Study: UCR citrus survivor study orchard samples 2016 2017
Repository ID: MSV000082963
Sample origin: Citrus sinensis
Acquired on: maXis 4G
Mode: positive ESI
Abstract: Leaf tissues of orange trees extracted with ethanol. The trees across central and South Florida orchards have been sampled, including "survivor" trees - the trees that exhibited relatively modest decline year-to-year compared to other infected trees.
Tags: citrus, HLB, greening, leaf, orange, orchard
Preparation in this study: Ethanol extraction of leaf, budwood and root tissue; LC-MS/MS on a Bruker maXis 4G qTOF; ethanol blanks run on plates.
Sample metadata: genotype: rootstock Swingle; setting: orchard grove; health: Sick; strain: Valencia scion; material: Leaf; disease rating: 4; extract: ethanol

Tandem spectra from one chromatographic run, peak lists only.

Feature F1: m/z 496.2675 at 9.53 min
| mass/charge | intensity |
| --- | --- |
| 81.0667 | 99 |
| 131.9118 | 74 |
| 144.0624 | 79 |
| 151.1055 | 74 |
| 170.9983 | 88 |
| 189.0085 | 72 |
| 269.1536 | 83 |
| 317.1815 | 349 |
| 321.0551 | 90 |
| 333.1745 | 213 |
| 349.1641 | 83 |
| 353.1682 | 92 |
| 367.1918 | 79 |
| 487.2660 | 1000 |
| 487.4087 | 92 |
| 487.7670 | 568 |
| 488.2660 | 439 |
| 493.7832 | 74 |

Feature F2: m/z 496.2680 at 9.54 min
| mass/charge | intensity |
| --- | --- |
| 132.0768 | 130 |
| 145.1049 | 307 |
| 159.0011 | 237 |
| 213.0034 | 163 |
| 217.0515 | 144 |
| 265.1189 | 172 |
| 277.1221 | 186 |
| 317.1761 | 246 |
| 333.1728 | 586 |
| 333.2338 | 214 |
| 335.1979 | 144 |
| 351.1883 | 377 |
| 416.7432 | 177 |
| 438.8969 | 144 |
| 472.7305 | 158 |
| 481.7559 | 140 |
| 487.2686 | 1000 |
| 487.7686 | 498 |

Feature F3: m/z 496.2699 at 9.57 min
| mass/charge | intensity |
| --- | --- |
| 93.0736 | 72 |
| 189.0084 | 262 |
| 284.1212 | 77 |
| 289.1428 | 70 |
| 317.1801 | 118 |
| 334.1709 | 70 |
| 335.1930 | 168 |
| 349.1603 | 75 |
| 367.1832 | 84 |
| 415.2273 | 84 |
| 461.3656 | 118 |
| 474.2313 | 77 |
| 479.3815 | 151 |
| 487.2665 | 1000 |
| 487.7650 | 279 |
| 488.2757 | 96 |
| 489.2719 | 156 |
| 489.7723 | 89 |

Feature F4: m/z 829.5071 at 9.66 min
| mass/charge | intensity |
| --- | --- |
| 269.1559 | 45 |
| 313.2709 | 76 |
| 333.2001 | 52 |
| 335.2590 | 35 |
| 349.2334 | 34 |
| 355.1326 | 44 |
| 507.4091 | 79 |
| 519.2961 | 62 |
| 520.2986 | 37 |
| 551.2789 | 69 |
| 552.3477 | 40 |
| 581.9272 | 35 |
| 609.4527 | 35 |
| 628.4640 | 46 |
| 742.4445 | 35 |
| 743.4427 | 34 |
| 825.9801 | 75 |
| 829.5112 | 1000 |

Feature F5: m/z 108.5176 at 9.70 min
| mass/charge | intensity |
| --- | --- |
| 87.0027 | 955 |
| 95.0109 | 530 |
| 95.9869 | 288 |
| 96.0094 | 894 |
| 97.0161 | 742 |
| 98.0129 | 1000 |
| 105.0635 | 530 |

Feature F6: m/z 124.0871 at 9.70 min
| mass/charge | intensity |
| --- | --- |
| 83.0621 | 62 |
| 124.0854 | 1000 |

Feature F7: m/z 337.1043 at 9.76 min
| mass/charge | intensity |
| --- | --- |
| 109.0997 | 77 |
| 133.9648 | 89 |
| 145.0236 | 62 |
| 206.0211 | 86 |
| 230.8699 | 60 |
| 232.8828 | 60 |
| 240.9005 | 68 |
| 251.9261 | 65 |
| 291.8777 | 51 |
| 294.9440 | 86 |
| 302.2996 | 62 |
| 303.0519 | 74 |
| 304.0034 | 77 |
| 316.1005 | 62 |
| 335.0758 | 60 |
| 335.1282 | 80 |
| 335.2586 | 89 |
| 337.1032 | 1000 |

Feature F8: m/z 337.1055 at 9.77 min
| mass/charge | intensity |
| --- | --- |
| 136.1199 | 78 |
| 173.0160 | 62 |
| 229.0879 | 64 |
| 239.1819 | 59 |
| 246.8764 | 42 |
| 250.8431 | 70 |
| 250.9770 | 64 |
| 255.2007 | 62 |
| 257.1540 | 87 |
| 271.8961 | 45 |
| 296.9003 | 70 |
| 297.3259 | 76 |
| 315.8657 | 154 |
| 333.3237 | 67 |
| 335.1206 | 50 |
| 337.1089 | 1000 |

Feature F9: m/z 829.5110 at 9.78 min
| mass/charge | intensity |
| --- | --- |
| 119.0879 | 33 |
| 145.0980 | 29 |
| 228.1342 | 32 |
| 269.1705 | 34 |
| 276.2021 | 49 |
| 303.1725 | 29 |
| 333.9764 | 28 |
| 335.2606 | 39 |
| 336.2676 | 27 |
| 400.1813 | 31 |
| 507.4076 | 111 |
| 519.2971 | 32 |
| 551.2834 | 57 |
| 610.4598 | 27 |
| 731.4409 | 33 |
| 809.3425 | 29 |
| 825.5296 | 42 |
| 829.5092 | 1000 |

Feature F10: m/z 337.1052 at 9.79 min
| mass/charge | intensity |
| --- | --- |
| 145.0536 | 87 |
| 177.0479 | 75 |
| 177.1089 | 36 |
| 195.1340 | 47 |
| 218.1260 | 45 |
| 230.0793 | 42 |
| 261.9377 | 31 |
| 285.0063 | 59 |
| 290.9250 | 115 |
| 308.6622 | 56 |
| 317.2647 | 47 |
| 337.1042 | 1000 |

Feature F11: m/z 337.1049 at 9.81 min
| mass/charge | intensity |
| --- | --- |
| 143.9817 | 77 |
| 155.1790 | 53 |
| 180.0267 | 71 |
| 191.9495 | 44 |
| 203.1804 | 68 |
| 231.1789 | 68 |
| 234.9397 | 68 |
| 260.2364 | 80 |
| 274.0034 | 50 |
| 278.1412 | 56 |
| 303.0591 | 50 |
| 308.1580 | 35 |
| 308.8757 | 97 |
| 315.0867 | 106 |
| 323.6533 | 44 |
| 327.7695 | 89 |
| 335.2168 | 47 |
| 337.1042 | 1000 |

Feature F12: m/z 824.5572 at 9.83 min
| mass/charge | intensity |
| --- | --- |
| 119.0865 | 319 |
| 121.1033 | 298 |
| 161.1316 | 367 |
| 234.1720 | 213 |
| 255.1637 | 223 |
| 261.2141 | 223 |
| 275.1970 | 410 |
| 335.2568 | 814 |
| 336.2596 | 282 |
| 349.2328 | 298 |
| 354.7476 | 245 |
| 515.3683 | 218 |
| 529.3917 | 1000 |
| 530.4015 | 292 |
| 547.3936 | 388 |
| 569.4134 | 229 |
| 609.4543 | 537 |
| 627.4663 | 617 |

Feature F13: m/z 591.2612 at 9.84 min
| mass/charge | intensity |
| --- | --- |
| 337.1084 | 15 |
| 444.1970 | 23 |
| 444.2253 | 21 |
| 445.1951 | 16 |
| 445.2354 | 41 |
| 459.2177 | 33 |
| 459.2674 | 21 |
| 460.2235 | 19 |
| 460.2660 | 16 |
| 473.2352 | 36 |
| 474.2391 | 20 |
| 487.2496 | 102 |
| 488.2507 | 42 |
| 531.2440 | 57 |
| 532.2444 | 46 |
| 533.2451 | 27 |
| 589.2474 | 42 |
| 591.2601 | 1000 |

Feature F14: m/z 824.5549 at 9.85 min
| mass/charge | intensity |
| --- | --- |
| 81.0715 | 226 |
| 119.0827 | 221 |
| 173.1343 | 234 |
| 175.1454 | 196 |
| 257.1893 | 204 |
| 261.2210 | 221 |
| 269.1757 | 340 |
| 335.2581 | 902 |
| 336.2598 | 498 |
| 349.2342 | 387 |
| 505.3542 | 192 |
| 515.3859 | 213 |
| 519.3025 | 383 |
| 529.3870 | 830 |
| 530.3928 | 421 |
| 609.4404 | 260 |
| 627.4625 | 1000 |
| 771.5125 | 260 |

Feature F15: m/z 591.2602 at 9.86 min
| mass/charge | intensity |
| --- | --- |
| 444.2025 | 15 |
| 444.2281 | 20 |
| 445.2298 | 17 |
| 446.2455 | 14 |
| 457.2059 | 14 |
| 459.2111 | 15 |
| 459.2536 | 15 |
| 473.2272 | 61 |
| 474.2376 | 35 |
| 475.2574 | 15 |
| 485.2348 | 27 |
| 487.2491 | 103 |
| 488.2587 | 49 |
| 489.2303 | 14 |
| 531.2420 | 58 |
| 532.2416 | 43 |
| 589.2473 | 39 |
| 591.2598 | 1000 |

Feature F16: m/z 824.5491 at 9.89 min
| mass/charge | intensity |
| --- | --- |
| 81.0688 | 163 |
| 243.0852 | 155 |
| 261.2225 | 157 |
| 269.1715 | 253 |
| 275.1973 | 146 |
| 335.2562 | 1000 |
| 336.2677 | 208 |
| 349.2427 | 626 |
| 489.3563 | 208 |
| 515.3727 | 261 |
| 519.2856 | 317 |
| 529.3911 | 896 |
| 530.3876 | 177 |
| 551.2827 | 152 |
| 609.4437 | 348 |
| 627.4619 | 388 |
| 628.4590 | 152 |
| 667.4341 | 177 |

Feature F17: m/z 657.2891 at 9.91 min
| mass/charge | intensity |
| --- | --- |
| 409.1951 | 70 |
| 479.2413 | 73 |
| 480.2462 | 72 |
| 481.2302 | 93 |
| 482.2228 | 69 |
| 494.2395 | 84 |
| 497.2519 | 84 |
| 509.2278 | 76 |
| 523.2462 | 100 |
| 524.2401 | 70 |
| 569.2374 | 86 |
| 583.2513 | 176 |
| 584.2666 | 169 |
| 611.2474 | 471 |
| 612.2457 | 255 |
| 613.3046 | 335 |
| 614.3009 | 181 |
| 657.2968 | 1000 |

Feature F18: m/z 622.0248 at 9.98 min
| mass/charge | intensity |
| --- | --- |
| 150.0932 | 82 |
| 303.0598 | 111 |
| 332.9572 | 79 |
| 334.2400 | 128 |
| 336.1729 | 75 |
| 352.2650 | 111 |
| 418.1640 | 98 |
| 434.2365 | 75 |
| 440.0614 | 157 |
| 456.0006 | 95 |
| 495.9973 | 75 |
| 540.0048 | 167 |
| 547.2426 | 89 |
| 576.7309 | 82 |
| 596.2752 | 85 |
| 620.4607 | 164 |
| 620.4991 | 180 |
| 622.0264 | 1000 |

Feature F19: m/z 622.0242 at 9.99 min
| mass/charge | intensity |
| --- | --- |
| 82.0235 | 96 |
| 164.0503 | 93 |
| 211.1196 | 81 |
| 274.9608 | 144 |
| 292.9446 | 117 |
| 363.1267 | 102 |
| 421.2190 | 99 |
| 448.2143 | 93 |
| 455.9850 | 114 |
| 475.2155 | 93 |
| 489.2314 | 135 |
| 521.2567 | 117 |
| 526.8724 | 84 |
| 531.2460 | 132 |
| 558.0162 | 105 |
| 559.2473 | 96 |
| 605.2633 | 162 |
| 622.0234 | 1000 |

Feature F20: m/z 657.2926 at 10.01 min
| mass/charge | intensity |
| --- | --- |
| 337.0215 | 118 |
| 393.0917 | 135 |
| 409.2604 | 62 |
| 410.2501 | 65 |
| 413.1830 | 93 |
| 414.1813 | 80 |
| 450.2874 | 63 |
| 525.1888 | 70 |
| 581.2444 | 324 |
| 582.2485 | 111 |
| 611.2420 | 64 |
| 637.3041 | 522 |
| 638.3058 | 241 |
| 639.3139 | 84 |
| 653.3896 | 186 |
| 654.3885 | 1000 |
| 655.3944 | 286 |
| 657.2921 | 88 |

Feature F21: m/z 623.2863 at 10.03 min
| mass/charge | intensity |
| --- | --- |
| 445.2221 | 53 |
| 448.2580 | 47 |
| 457.2294 | 64 |
| 475.2114 | 67 |
| 477.2347 | 75 |
| 485.2090 | 47 |
| 489.2271 | 50 |
| 515.2519 | 50 |
| 522.2184 | 63 |
| 531.2456 | 92 |
| 532.2325 | 59 |
| 533.2616 | 54 |
| 550.2521 | 47 |
| 551.2682 | 114 |
| 560.8596 | 65 |
| 605.2379 | 52 |
| 605.2739 | 102 |
| 623.2883 | 1000 |

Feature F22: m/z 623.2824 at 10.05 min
| mass/charge | intensity |
| --- | --- |
| 125.0248 | 493 |
| 333.1551 | 612 |
| 334.2418 | 732 |
| 389.0475 | 567 |
| 394.2335 | 597 |
| 413.9679 | 612 |
| 462.2025 | 523 |
| 476.2100 | 507 |
| 489.2372 | 493 |
| 531.2305 | 925 |
| 539.9934 | 478 |
| 549.2497 | 507 |
| 560.2354 | 478 |
| 592.4082 | 761 |
| 603.4655 | 507 |
| 605.2630 | 717 |
| 620.4968 | 538 |
| 621.2976 | 1000 |

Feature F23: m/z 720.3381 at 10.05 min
| mass/charge | intensity |
| --- | --- |
| 324.2664 | 59 |
| 335.2558 | 74 |
| 337.1028 | 93 |
| 560.2618 | 86 |
| 561.2643 | 59 |
| 575.5081 | 61 |
| 632.3080 | 91 |
| 633.2950 | 103 |
| 646.3062 | 85 |
| 647.3049 | 71 |
| 652.5571 | 68 |
| 653.3875 | 52 |
| 654.4105 | 61 |
| 660.3328 | 73 |
| 661.2162 | 51 |
| 661.3286 | 763 |
| 662.3268 | 340 |
| 720.3400 | 1000 |

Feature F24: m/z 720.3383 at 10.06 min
| mass/charge | intensity |
| --- | --- |
| 169.0836 | 56 |
| 283.3004 | 43 |
| 542.2766 | 47 |
| 546.2449 | 67 |
| 560.2234 | 45 |
| 560.2645 | 63 |
| 576.5137 | 59 |
| 631.3242 | 43 |
| 633.3243 | 64 |
| 646.2988 | 139 |
| 647.2934 | 48 |
| 652.5076 | 48 |
| 653.3934 | 72 |
| 660.3066 | 58 |
| 661.3274 | 475 |
| 662.3285 | 156 |
| 663.3207 | 62 |
| 720.3419 | 1000 |

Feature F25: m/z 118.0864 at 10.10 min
| mass/charge | intensity |
| --- | --- |
| 112.9524 | 62 |
| 118.0862 | 1000 |

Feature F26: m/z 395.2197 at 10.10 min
| mass/charge | intensity |
| --- | --- |
| 130.9987 | 187 |
| 152.0729 | 138 |
| 158.0200 | 133 |
| 158.9984 | 191 |
| 167.0143 | 138 |
| 174.9901 | 551 |
| 177.0090 | 182 |
| 191.0258 | 271 |
| 205.0331 | 133 |
| 261.9404 | 133 |
| 331.1763 | 222 |
| 333.1803 | 142 |
| 347.2275 | 151 |
| 349.1861 | 569 |
| 367.1305 | 151 |
| 367.2014 | 1000 |
| 372.2020 | 391 |
| 374.2247 | 138 |

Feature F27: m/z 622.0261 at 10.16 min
| mass/charge | intensity |
| --- | --- |
| 95.0852 | 90 |
| 184.9628 | 85 |
| 189.9657 | 85 |
| 227.1258 | 107 |
| 280.9437 | 79 |
| 291.0031 | 73 |
| 331.9475 | 73 |
| 334.2396 | 99 |
| 336.2346 | 73 |
| 352.2498 | 195 |
| 356.8040 | 90 |
| 365.2348 | 116 |
| 449.3087 | 113 |
| 492.2724 | 90 |
| 559.2831 | 85 |
| 563.6157 | 107 |
| 620.4520 | 90 |
| 622.0273 | 1000 |

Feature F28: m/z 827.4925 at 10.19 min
| mass/charge | intensity |
| --- | --- |
| 157.9118 | 32 |
| 217.1613 | 39 |
| 223.1405 | 41 |
| 243.0898 | 46 |
| 291.1972 | 78 |
| 317.0939 | 36 |
| 335.2515 | 55 |
| 336.2617 | 67 |
| 387.2120 | 54 |
| 502.2712 | 43 |
| 519.2914 | 83 |
| 521.2626 | 35 |
| 547.3749 | 36 |
| 625.4261 | 35 |
| 626.4550 | 74 |
| 782.9818 | 41 |
| 825.9698 | 38 |
| 827.4894 | 1000 |

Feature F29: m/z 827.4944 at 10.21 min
| mass/charge | intensity |
| --- | --- |
| 137.1362 | 39 |
| 223.1305 | 71 |
| 275.1964 | 34 |
| 291.1980 | 46 |
| 292.2009 | 44 |
| 293.2004 | 29 |
| 335.2568 | 73 |
| 336.2592 | 35 |
| 365.2324 | 43 |
| 519.2884 | 70 |
| 520.2932 | 33 |
| 520.3434 | 35 |
| 549.2587 | 96 |
| 550.1730 | 31 |
| 626.4551 | 65 |
| 627.4103 | 35 |
| 825.9808 | 35 |
| 827.4926 | 1000 |

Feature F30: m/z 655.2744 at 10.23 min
| mass/charge | intensity |
| --- | --- |
| 433.2062 | 92 |
| 463.2105 | 79 |
| 466.1850 | 67 |
| 467.1977 | 53 |
| 480.2328 | 55 |
| 495.2319 | 292 |
| 496.2369 | 68 |
| 509.2051 | 59 |
| 523.2664 | 78 |
| 537.2090 | 53 |
| 551.2649 | 96 |
| 568.2673 | 81 |
| 569.2856 | 57 |
| 581.2330 | 172 |
| 582.2440 | 69 |
| 611.2965 | 121 |
| 653.3816 | 58 |
| 655.2745 | 1000 |

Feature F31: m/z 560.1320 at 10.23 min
| mass/charge | intensity |
| --- | --- |
| 223.0608 | 54 |
| 224.0601 | 87 |
| 225.0550 | 55 |
| 226.0437 | 78 |
| 227.0376 | 54 |
| 228.0287 | 38 |
| 270.9716 | 45 |
| 285.0044 | 61 |
| 301.0596 | 58 |
| 302.0668 | 51 |
| 357.0748 | 62 |
| 358.0741 | 91 |
| 372.0936 | 52 |
| 374.0957 | 168 |
| 375.0957 | 72 |
| 426.9037 | 38 |
| 499.6533 | 47 |
| 560.1312 | 1000 |

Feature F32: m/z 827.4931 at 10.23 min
| mass/charge | intensity |
| --- | --- |
| 81.0634 | 38 |
| 131.0901 | 47 |
| 292.1984 | 37 |
| 335.2605 | 30 |
| 336.2615 | 33 |
| 365.2293 | 36 |
| 421.2978 | 36 |
| 519.2930 | 36 |
| 549.2654 | 74 |
| 550.2624 | 49 |
| 611.4752 | 34 |
| 720.7481 | 32 |
| 763.6630 | 33 |
| 778.9882 | 42 |
| 783.4026 | 32 |
| 823.5319 | 30 |
| 825.9521 | 55 |
| 827.4929 | 1000 |

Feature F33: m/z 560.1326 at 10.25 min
| mass/charge | intensity |
| --- | --- |
| 163.1021 | 68 |
| 167.0533 | 54 |
| 177.0894 | 68 |
| 223.0635 | 113 |
| 225.0458 | 89 |
| 227.0380 | 82 |
| 229.0510 | 52 |
| 269.1469 | 56 |
| 298.0922 | 54 |
| 330.0538 | 54 |
| 357.0525 | 60 |
| 372.0922 | 119 |
| 374.1064 | 68 |
| 374.2743 | 56 |
| 375.1058 | 123 |
| 411.2908 | 56 |
| 522.9242 | 56 |
| 560.1336 | 1000 |

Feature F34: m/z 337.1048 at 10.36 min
| mass/charge | intensity |
| --- | --- |
| 109.1009 | 55 |
| 143.0839 | 52 |
| 146.8771 | 68 |
| 153.9641 | 58 |
| 179.1060 | 80 |
| 231.8742 | 55 |
| 238.9469 | 62 |
| 251.9054 | 74 |
| 252.9115 | 77 |
| 271.1833 | 132 |
| 279.8647 | 58 |
| 313.8974 | 52 |
| 329.8632 | 46 |
| 337.1025 | 1000 |

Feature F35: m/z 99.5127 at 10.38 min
| mass/charge | intensity |
| --- | --- |
| 87.9995 | 177 |
| 92.9480 | 188 |
| 97.0103 | 1000 |
| 98.0091 | 417 |

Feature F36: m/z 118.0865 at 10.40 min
| mass/charge | intensity |
| --- | --- |
| 98.9659 | 78 |
| 118.0859 | 1000 |

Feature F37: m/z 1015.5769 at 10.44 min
| mass/charge | intensity |
| --- | --- |
| 657.2688 | 1000 |
| 658.2721 | 373 |
| 659.2749 | 101 |

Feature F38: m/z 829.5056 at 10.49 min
| mass/charge | intensity |
| --- | --- |
| 131.0819 | 100 |
| 233.8080 | 72 |
| 247.1272 | 92 |
| 336.2749 | 72 |
| 351.2557 | 94 |
| 465.2163 | 175 |
| 507.4040 | 74 |
| 519.2801 | 98 |
| 520.3237 | 74 |
| 530.3927 | 74 |
| 612.4745 | 109 |
| 743.3557 | 98 |
| 743.4329 | 1000 |
| 744.4364 | 362 |
| 745.4414 | 109 |
| 811.5110 | 76 |
| 812.5086 | 92 |
| 829.5048 | 985 |

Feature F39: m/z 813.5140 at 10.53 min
| mass/charge | intensity |
| --- | --- |
| 121.0985 | 16 |
| 161.1339 | 15 |
| 241.1963 | 18 |
| 243.0810 | 32 |
| 259.2068 | 33 |
| 333.2451 | 21 |
| 334.2400 | 17 |
| 335.2523 | 16 |
| 336.2618 | 14 |
| 519.2939 | 52 |
| 520.2937 | 20 |
| 535.2927 | 75 |
| 591.3127 | 15 |
| 592.3050 | 18 |
| 612.4664 | 53 |
| 613.4777 | 26 |
| 743.4274 | 15 |
| 813.5132 | 1000 |

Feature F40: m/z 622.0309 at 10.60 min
| mass/charge | intensity |
| --- | --- |
| 143.0868 | 64 |
| 167.9967 | 62 |
| 182.9737 | 60 |
| 191.9059 | 62 |
| 309.9380 | 60 |
| 310.1986 | 71 |
| 334.2461 | 73 |
| 363.0308 | 60 |
| 365.1354 | 86 |
| 368.9524 | 60 |
| 430.7826 | 60 |
| 476.0005 | 60 |
| 477.9864 | 104 |
| 490.6772 | 66 |
| 537.2486 | 60 |
| 540.0062 | 82 |
| 560.8113 | 60 |
| 622.0328 | 1000 |

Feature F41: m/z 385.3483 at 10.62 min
| mass/charge | intensity |
| --- | --- |
| 95.0848 | 116 |
| 109.1080 | 194 |
| 111.0756 | 107 |
| 111.0990 | 153 |
| 119.0832 | 162 |
| 205.2014 | 130 |
| 222.1936 | 125 |
| 229.8202 | 111 |
| 233.2204 | 116 |
| 255.0675 | 102 |
| 288.2531 | 116 |
| 290.0445 | 144 |
| 314.1484 | 102 |
| 321.0329 | 153 |
| 327.1603 | 111 |
| 338.3474 | 181 |
| 369.3951 | 162 |
| 385.3482 | 1000 |

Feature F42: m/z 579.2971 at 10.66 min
| mass/charge | intensity |
| --- | --- |
| 87.0380 | 34 |
| 314.1354 | 36 |
| 317.7073 | 40 |
| 403.2114 | 49 |
| 431.2186 | 35 |
| 449.1988 | 47 |
| 460.2242 | 133 |
| 461.2328 | 130 |
| 463.2138 | 70 |
| 473.2414 | 38 |
| 477.2530 | 34 |
| 533.2463 | 40 |
| 549.4103 | 43 |
| 561.2808 | 248 |
| 562.2958 | 123 |
| 576.4917 | 36 |
| 577.2825 | 41 |
| 579.2966 | 1000 |

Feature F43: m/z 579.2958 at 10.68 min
| mass/charge | intensity |
| --- | --- |
| 134.1055 | 32 |
| 349.1169 | 30 |
| 392.2075 | 30 |
| 407.2209 | 37 |
| 424.7672 | 36 |
| 435.2069 | 40 |
| 440.3914 | 42 |
| 443.2206 | 35 |
| 446.2000 | 36 |
| 460.2254 | 50 |
| 461.2323 | 58 |
| 463.2123 | 48 |
| 464.2181 | 37 |
| 477.2300 | 58 |
| 533.2625 | 38 |
| 561.2880 | 165 |
| 577.2845 | 38 |
| 579.2961 | 1000 |

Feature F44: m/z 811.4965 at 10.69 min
| mass/charge | intensity |
| --- | --- |
| 83.0842 | 21 |
| 260.8662 | 23 |
| 275.2040 | 28 |
| 315.1903 | 30 |
| 335.2568 | 28 |
| 336.2628 | 36 |
| 349.2418 | 38 |
| 371.2189 | 23 |
| 393.3911 | 21 |
| 519.2963 | 60 |
| 520.2998 | 29 |
| 533.2693 | 40 |
| 534.2830 | 38 |
| 558.3896 | 22 |
| 610.4470 | 39 |
| 611.4508 | 25 |
| 629.4686 | 45 |
| 811.4971 | 1000 |

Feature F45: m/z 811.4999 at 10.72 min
| mass/charge | intensity |
| --- | --- |
| 149.1218 | 64 |
| 158.9656 | 64 |
| 187.1079 | 87 |
| 281.0830 | 64 |
| 290.1780 | 61 |
| 337.2779 | 59 |
| 355.2807 | 61 |
| 363.2159 | 73 |
| 367.8669 | 82 |
| 533.2602 | 78 |
| 593.0998 | 64 |
| 637.9667 | 61 |
| 667.5215 | 80 |
| 754.5331 | 71 |
| 766.0534 | 64 |
| 807.5201 | 158 |
| 808.5276 | 127 |
| 811.4977 | 1000 |

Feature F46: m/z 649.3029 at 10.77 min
| mass/charge | intensity |
| --- | --- |
| 229.0890 | 38 |
| 404.1958 | 46 |
| 431.1894 | 47 |
| 433.2050 | 37 |
| 435.1896 | 38 |
| 447.2273 | 40 |
| 474.2084 | 54 |
| 475.2186 | 53 |
| 487.2180 | 37 |
| 510.5090 | 47 |
| 520.2457 | 48 |
| 533.2770 | 38 |
| 549.2606 | 55 |
| 560.2504 | 39 |
| 575.2644 | 325 |
| 576.2643 | 58 |
| 621.3216 | 101 |
| 649.3013 | 1000 |

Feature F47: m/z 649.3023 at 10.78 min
| mass/charge | intensity |
| --- | --- |
| 391.1131 | 69 |
| 417.2030 | 69 |
| 445.2170 | 100 |
| 447.2219 | 62 |
| 462.2120 | 81 |
| 474.1950 | 84 |
| 475.2100 | 86 |
| 502.2289 | 64 |
| 503.2746 | 51 |
| 547.2209 | 51 |
| 549.2958 | 90 |
| 575.2693 | 404 |
| 576.2704 | 94 |
| 577.2828 | 108 |
| 585.6322 | 50 |
| 606.8867 | 50 |
| 621.2930 | 87 |
| 649.3033 | 1000 |

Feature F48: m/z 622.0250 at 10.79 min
| mass/charge | intensity |
| --- | --- |
| 251.0746 | 84 |
| 251.9427 | 96 |
| 285.9453 | 69 |
| 309.9564 | 66 |
| 329.3056 | 96 |
| 351.9609 | 72 |
| 391.9865 | 72 |
| 393.9133 | 66 |
| 413.9796 | 90 |
| 457.1953 | 66 |
| 458.9686 | 69 |
| 467.2872 | 81 |
| 539.9888 | 81 |
| 541.5456 | 81 |
| 557.3698 | 78 |
| 597.9090 | 90 |
| 603.3357 | 69 |
| 622.0300 | 1000 |

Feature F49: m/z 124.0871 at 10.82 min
| mass/charge | intensity |
| --- | --- |
| 115.9631 | 24 |
| 124.0858 | 1000 |

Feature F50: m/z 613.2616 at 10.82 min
| mass/charge | intensity |
| --- | --- |
| 162.9092 | 101 |
| 241.2065 | 83 |
| 355.1847 | 101 |
| 369.2129 | 155 |
| 397.1962 | 92 |
| 425.1930 | 247 |
| 425.2289 | 76 |
| 437.1895 | 112 |
| 462.2007 | 139 |
| 497.2596 | 78 |
| 508.2441 | 81 |
| 526.2578 | 601 |
| 526.4245 | 85 |
| 536.2587 | 76 |
| 553.2466 | 269 |
| 554.2534 | 126 |
| 585.6174 | 81 |
| 613.2642 | 1000 |

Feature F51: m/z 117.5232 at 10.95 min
| mass/charge | intensity |
| --- | --- |
| 76.9369 | 1000 |
| 94.9409 | 938 |

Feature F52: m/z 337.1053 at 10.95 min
| mass/charge | intensity |
| --- | --- |
| 188.9073 | 98 |
| 203.9457 | 102 |
| 205.8786 | 78 |
| 214.8694 | 88 |
| 243.0588 | 88 |
| 250.0764 | 146 |
| 272.8375 | 83 |
| 275.0551 | 102 |
| 288.8786 | 78 |
| 292.8764 | 93 |
| 313.8883 | 88 |
| 335.0448 | 98 |
| 337.1035 | 1000 |

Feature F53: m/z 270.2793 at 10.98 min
| mass/charge | intensity |
| --- | --- |
| 134.0361 | 84 |
| 181.9859 | 72 |
| 217.2012 | 116 |
| 227.2547 | 141 |
| 229.8578 | 44 |
| 270.2816 | 1000 |

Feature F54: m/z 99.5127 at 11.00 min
| mass/charge | intensity |
| --- | --- |
| 79.0024 | 126 |
| 82.0665 | 109 |
| 87.0104 | 97 |
| 88.0251 | 88 |
| 97.0113 | 1000 |
| 98.0092 | 109 |

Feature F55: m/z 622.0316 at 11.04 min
| mass/charge | intensity |
| --- | --- |
| 102.0693 | 85 |
| 169.1050 | 68 |
| 285.9539 | 82 |
| 327.2840 | 94 |
| 331.9589 | 63 |
| 365.2275 | 94 |
| 395.7943 | 97 |
| 479.3596 | 107 |
| 484.2533 | 70 |
| 493.4106 | 68 |
| 531.8834 | 65 |
| 540.0285 | 114 |
| 547.2997 | 68 |
| 619.4474 | 65 |
| 619.9375 | 77 |
| 620.4028 | 65 |
| 620.4789 | 63 |
| 622.0259 | 1000 |

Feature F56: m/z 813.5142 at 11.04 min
| mass/charge | intensity |
| --- | --- |
| 175.1112 | 48 |
| 199.1472 | 82 |
| 243.1517 | 50 |
| 291.1816 | 50 |
| 302.0910 | 57 |
| 336.2584 | 75 |
| 339.8292 | 50 |
| 374.2513 | 64 |
| 380.1313 | 48 |
| 495.8323 | 46 |
| 497.2983 | 57 |
| 519.2890 | 120 |
| 535.2834 | 88 |
| 611.0794 | 52 |
| 613.4856 | 88 |
| 614.4639 | 57 |
| 635.0495 | 48 |
| 813.5152 | 1000 |

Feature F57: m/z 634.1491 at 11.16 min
| mass/charge | intensity |
| --- | --- |
| 225.0449 | 122 |
| 225.0654 | 88 |
| 226.0418 | 64 |
| 227.0480 | 65 |
| 285.0116 | 62 |
| 301.0579 | 114 |
| 355.0689 | 75 |
| 356.0739 | 61 |
| 357.0679 | 74 |
| 358.0717 | 99 |
| 371.1023 | 69 |
| 372.1052 | 90 |
| 373.0968 | 143 |
| 374.1001 | 172 |
| 447.1135 | 66 |
| 448.1092 | 52 |
| 449.1136 | 63 |
| 634.1510 | 1000 |

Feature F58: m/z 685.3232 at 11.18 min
| mass/charge | intensity |
| --- | --- |
| 276.1595 | 129 |
| 419.1929 | 95 |
| 481.2628 | 97 |
| 509.2529 | 95 |
| 511.2379 | 95 |
| 526.2979 | 110 |
| 551.2625 | 260 |
| 569.2906 | 110 |
| 595.2886 | 120 |
| 611.2837 | 414 |
| 613.3206 | 110 |
| 639.2870 | 395 |
| 640.2795 | 214 |
| 641.2998 | 95 |
| 641.3355 | 311 |
| 642.3318 | 95 |
| 683.3735 | 102 |
| 685.3224 | 1000 |

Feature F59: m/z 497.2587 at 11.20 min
| mass/charge | intensity |
| --- | --- |
| 97.0300 | 293 |
| 127.0400 | 261 |
| 174.9936 | 199 |
| 177.0001 | 164 |
| 189.0073 | 183 |
| 191.0043 | 183 |
| 225.0400 | 285 |
| 227.0583 | 151 |
| 229.0574 | 169 |
| 261.2194 | 191 |
| 279.0909 | 296 |
| 332.1531 | 347 |
| 335.1540 | 1000 |
| 335.2617 | 411 |
| 336.1522 | 280 |
| 336.2691 | 151 |
| 337.1479 | 430 |
| 494.5634 | 266 |

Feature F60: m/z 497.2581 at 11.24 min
| mass/charge | intensity |
| --- | --- |
| 85.0283 | 183 |
| 97.0264 | 118 |
| 105.0688 | 143 |
| 127.0375 | 134 |
| 187.0003 | 143 |
| 189.0053 | 299 |
| 203.0238 | 136 |
| 225.0424 | 291 |
| 261.2314 | 147 |
| 332.1572 | 175 |
| 335.1485 | 1000 |
| 335.2542 | 194 |
| 336.1549 | 326 |
| 337.1517 | 167 |
| 461.2956 | 116 |
| 479.2936 | 116 |
| 494.5659 | 181 |
| 497.2564 | 102 |

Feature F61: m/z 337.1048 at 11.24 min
| mass/charge | intensity |
| --- | --- |
| 95.0718 | 52 |
| 109.0976 | 87 |
| 135.1154 | 28 |
| 149.1353 | 32 |
| 205.8639 | 43 |
| 210.1363 | 39 |
| 235.8757 | 32 |
| 258.8539 | 43 |
| 261.2168 | 37 |
| 262.8983 | 56 |
| 267.2640 | 35 |
| 286.1629 | 58 |
| 310.0607 | 26 |
| 318.2635 | 50 |
| 335.2044 | 78 |
| 335.2539 | 206 |
| 337.1046 | 1000 |

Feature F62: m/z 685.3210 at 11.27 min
| mass/charge | intensity |
| --- | --- |
| 335.1467 | 156 |
| 453.2774 | 131 |
| 507.2568 | 165 |
| 509.2638 | 131 |
| 510.2552 | 274 |
| 524.2581 | 211 |
| 525.2874 | 245 |
| 526.2902 | 165 |
| 538.2640 | 165 |
| 551.2805 | 236 |
| 611.2817 | 291 |
| 612.2862 | 333 |
| 613.2902 | 131 |
| 639.2853 | 363 |
| 640.2823 | 266 |
| 641.3327 | 430 |
| 642.3523 | 169 |
| 685.3243 | 1000 |

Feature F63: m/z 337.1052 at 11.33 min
| mass/charge | intensity |
| --- | --- |
| 83.0808 | 59 |
| 97.0652 | 103 |
| 97.1015 | 80 |
| 107.0837 | 59 |
| 111.1183 | 134 |
| 114.0842 | 52 |
| 149.1301 | 72 |
| 167.1432 | 46 |
| 212.2005 | 70 |
| 217.2024 | 57 |
| 225.1823 | 52 |
| 244.0782 | 64 |
| 253.8746 | 62 |
| 272.8208 | 62 |
| 279.1070 | 77 |
| 300.8693 | 72 |
| 321.3138 | 62 |
| 337.1057 | 1000 |

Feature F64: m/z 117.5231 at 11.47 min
| mass/charge | intensity |
| --- | --- |
| 75.9313 | 767 |
| 88.0052 | 767 |
| 94.9478 | 1000 |
| 104.9343 | 467 |

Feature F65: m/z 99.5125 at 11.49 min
| mass/charge | intensity |
| --- | --- |
| 92.9480 | 127 |
| 97.0095 | 1000 |

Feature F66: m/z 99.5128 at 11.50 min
| mass/charge | intensity |
| --- | --- |
| 88.0026 | 163 |
| 96.9886 | 153 |
| 97.0096 | 1000 |
| 97.1148 | 82 |

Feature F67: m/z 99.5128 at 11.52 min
| mass/charge | intensity |
| --- | --- |
| 87.0032 | 74 |
| 88.0029 | 149 |
| 97.0087 | 521 |
| 99.5101 | 1000 |

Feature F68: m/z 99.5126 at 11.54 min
| mass/charge | intensity |
| --- | --- |
| 74.9373 | 124 |
| 88.0038 | 722 |
| 92.9484 | 189 |
| 97.0102 | 1000 |

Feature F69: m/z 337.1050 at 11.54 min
| mass/charge | intensity |
| --- | --- |
| 111.1206 | 70 |
| 121.1054 | 61 |
| 123.1165 | 53 |
| 125.0992 | 78 |
| 198.9856 | 68 |
| 214.8680 | 66 |
| 221.9035 | 46 |
| 243.0627 | 73 |
| 252.0014 | 66 |
| 280.9834 | 49 |
| 284.8210 | 66 |
| 291.1852 | 49 |
| 308.9087 | 63 |
| 321.3167 | 136 |
| 335.1493 | 58 |
| 335.2140 | 87 |
| 335.2537 | 44 |
| 337.1045 | 1000 |

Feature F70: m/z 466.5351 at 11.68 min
| mass/charge | intensity |
| --- | --- |
| 86.1058 | 25 |
| 123.0462 | 30 |
| 171.0663 | 25 |
| 237.1411 | 31 |
| 243.2491 | 43 |
| 253.1588 | 34 |
| 263.2835 | 27 |
| 267.1636 | 26 |
| 282.1768 | 30 |
| 301.2941 | 31 |
| 318.1021 | 31 |
| 352.8064 | 27 |
| 356.6985 | 27 |
| 445.3689 | 57 |
| 449.4247 | 40 |
| 463.3835 | 42 |
| 464.3865 | 148 |
| 466.5355 | 1000 |

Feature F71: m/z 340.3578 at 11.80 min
| mass/charge | intensity |
| --- | --- |
| 88.0729 | 35 |
| 90.9779 | 33 |
| 117.9775 | 26 |
| 125.1340 | 23 |
| 162.9056 | 23 |
| 201.1691 | 34 |
| 209.1919 | 26 |
| 242.9277 | 24 |
| 256.9232 | 24 |
| 279.0584 | 23 |
| 284.8585 | 44 |
| 287.9656 | 30 |
| 292.8718 | 34 |
| 299.3148 | 40 |
| 338.1038 | 85 |
| 338.1922 | 27 |
| 338.3445 | 219 |
| 340.3589 | 1000 |

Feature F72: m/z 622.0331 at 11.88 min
| mass/charge | intensity |
| --- | --- |
| 81.0776 | 99 |
| 124.0101 | 93 |
| 125.9905 | 73 |
| 149.9446 | 63 |
| 184.8839 | 71 |
| 251.2000 | 66 |
| 272.9342 | 61 |
| 313.2744 | 71 |
| 355.0844 | 63 |
| 368.2245 | 71 |
| 460.2522 | 76 |
| 488.6891 | 76 |
| 561.2906 | 66 |
| 592.7545 | 71 |
| 593.6361 | 91 |
| 619.2810 | 66 |
| 619.3837 | 99 |
| 622.0243 | 1000 |

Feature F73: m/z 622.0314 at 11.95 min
| mass/charge | intensity |
| --- | --- |
| 90.9743 | 78 |
| 162.9119 | 148 |
| 235.1997 | 90 |
| 250.8868 | 78 |
| 273.0493 | 78 |
| 298.1251 | 78 |
| 307.0244 | 78 |
| 322.8003 | 81 |
| 332.0219 | 78 |
| 345.2985 | 72 |
| 395.9561 | 72 |
| 425.2506 | 78 |
| 485.8358 | 90 |
| 497.4240 | 78 |
| 539.7472 | 93 |
| 540.0154 | 151 |
| 619.3561 | 156 |
| 622.0317 | 1000 |

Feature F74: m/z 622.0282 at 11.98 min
| mass/charge | intensity |
| --- | --- |
| 107.9676 | 114 |
| 115.0548 | 87 |
| 117.0727 | 87 |
| 162.9627 | 117 |
| 164.8983 | 80 |
| 211.1385 | 87 |
| 229.0803 | 84 |
| 254.8880 | 94 |
| 311.9548 | 117 |
| 416.9543 | 144 |
| 446.7050 | 84 |
| 448.8187 | 97 |
| 461.2339 | 87 |
| 541.1749 | 90 |
| 588.4724 | 87 |
| 595.9501 | 87 |
| 620.3820 | 141 |
| 622.0328 | 1000 |
